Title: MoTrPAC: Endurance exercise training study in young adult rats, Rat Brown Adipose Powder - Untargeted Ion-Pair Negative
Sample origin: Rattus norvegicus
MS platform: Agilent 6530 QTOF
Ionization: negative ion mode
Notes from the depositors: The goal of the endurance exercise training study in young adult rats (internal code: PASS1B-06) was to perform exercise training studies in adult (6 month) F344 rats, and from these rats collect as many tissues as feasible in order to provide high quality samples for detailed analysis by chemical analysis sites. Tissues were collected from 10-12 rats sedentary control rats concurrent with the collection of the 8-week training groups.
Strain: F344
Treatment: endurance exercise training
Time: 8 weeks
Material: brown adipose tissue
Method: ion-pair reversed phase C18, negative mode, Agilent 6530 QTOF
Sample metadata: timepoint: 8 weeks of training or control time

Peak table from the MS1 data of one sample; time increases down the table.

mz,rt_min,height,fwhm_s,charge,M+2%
852.543,16.50,4.6e3,14,-,-
1122.996,16.50,3.2e3,58,1,-
566.102,16.50,2.6e3,61,-,-
357.280,16.51,6.2e3,8,1,-
868.064,16.51,3.5e3,60,1,-
295.264,16.51,3.1e3,6,-,-
651.079,16.53,2.7e3,61,-,-
351.252,16.55,7.7e3,6,-,-
354.226,16.55,5.2e3,6,1,-
1038.019,16.55,3.3e3,58,-,-
848.562,16.55,3.2e3,16,-,-
352.247,16.55,2.9e3,39,-,-
231.943,16.56,7.2e3,58,-,-
494.299,16.56,4.8e3,43,1,-
980.434,16.58,7.2e3,7,1,18
445.368,16.60,3.5e3,7,1,-
748.487,16.60,3.2e3,10,1,-
772.514,16.60,3.1e3,24,1,-
493.327,16.60,2.7e3,9,-,-
1106.473,16.60,2.5e3,26,1,-
851.541,16.61,1.1e4,27,-,-
877.556,16.61,3.6e3,13,1,-
1021.495,16.61,2.7e3,42,1,-
936.519,16.63,3.3e3,42,-,-
396.146,16.65,4.2e3,64,-,-
571.372,16.65,3.7e3,9,1,-
1006.452,16.65,3.5e3,5,1,-
410.162,16.66,3.4e3,61,-,-
572.313,16.66,3.0e3,10,1,-
935.515,16.68,8.0e3,40,-,-
390.312,16.71,2.8e3,47,-,-
313.169,16.71,2.6e3,61,-,-
1190.447,16.75,3.2e3,40,-,-
417.322,16.76,9.5e3,6,1,-
1020.492,16.76,6.0e3,40,-,-
763.582,16.78,8.2e3,35,-,-
415.324,16.80,2.9e3,6,-,-
544.280,16.81,6.2e3,34,-,-
817.578,16.81,3.1e3,29,-,-
333.280,16.83,9.0e3,12,1,-
141.017,16.83,4.0e3,54,-,-
580.382,16.85,7.7e3,10,1,-
806.292,16.85,5.9e3,7,1,-
976.248,16.85,3.5e3,6,1,-
1061.223,16.85,3.3e3,6,-,-
1146.201,16.85,2.7e3,5,-,-
636.336,16.86,1.2e4,6,1,-
721.314,16.86,6.2e3,7,1,-
816.576,16.86,4.4e3,31,-,-
891.269,16.86,4.1e3,7,1,-
365.268,16.86,3.7e3,6,-,-
602.363,16.88,3.6e3,9,1,-
904.530,16.88,2.5e3,31,1,-
750.542,16.90,4.2e3,36,1,-
369.301,16.90,3.0e3,6,-,-
760.570,16.91,5.5e3,32,-,-
652.596,16.91,3.3e3,20,1,-
1019.489,16.93,1.3e4,40,-,-
820.555,16.93,4.8e3,30,-,-
848.526,16.93,4.3e3,20,-,-
606.399,16.93,3.2e3,9,1,-
640.371,16.95,1.1e4,6,1,12
613.383,16.95,8.5e3,7,-,-
577.375,16.95,7.6e3,7,1,11
484.277,16.95,4.3e3,9,1,-
610.409,16.95,3.3e3,8,1,-
846.558,16.96,4.6e3,29,-,-
736.525,16.96,4.2e3,33,1,-
63.993,16.96,4.2e3,37,-,-
843.570,16.96,4.0e3,28,-,-
866.597,16.96,3.7e3,19,-,-
662.353,16.96,2.7e3,8,-,-
561.359,16.96,2.5e3,63,-,-
766.563,16.98,1.4e4,40,1,-
819.552,16.98,9.6e3,31,-,-
651.594,16.98,5.3e3,23,-,-
413.328,16.98,3.4e3,19,1,-
821.563,16.98,3.4e3,31,-,-
741.647,16.98,3.3e3,29,1,42
1189.444,17.00,6.9e3,40,-,-
859.549,17.00,3.2e3,13,-,-
701.595,17.00,2.9e3,12,-,-
791.521,17.00,2.5e3,27,-,-
824.610,17.01,2.5e3,21,1,-
359.296,17.03,5.0e3,6,-,-
463.289,17.05,8.9e3,8,1,-
453.220,17.05,7.9e3,8,1,-
945.491,17.05,5.2e3,7,-,-
613.561,17.05,5.2e3,9,-,-
985.832,17.08,1.3e4,8,1,27
447.271,17.08,1.1e4,8,1,-
465.176,17.08,8.1e3,9,1,47
674.495,17.08,7.8e3,7,1,-
895.771,17.08,6.2e3,6,1,-
956.638,17.08,5.6e3,23,-,-
983.818,17.08,3.6e3,8,1,-
535.223,17.08,3.6e3,8,-,-
532.248,17.08,3.4e3,8,-,-
954.652,17.08,2.6e3,25,-,-
1029.876,17.10,4.1e3,8,1,52
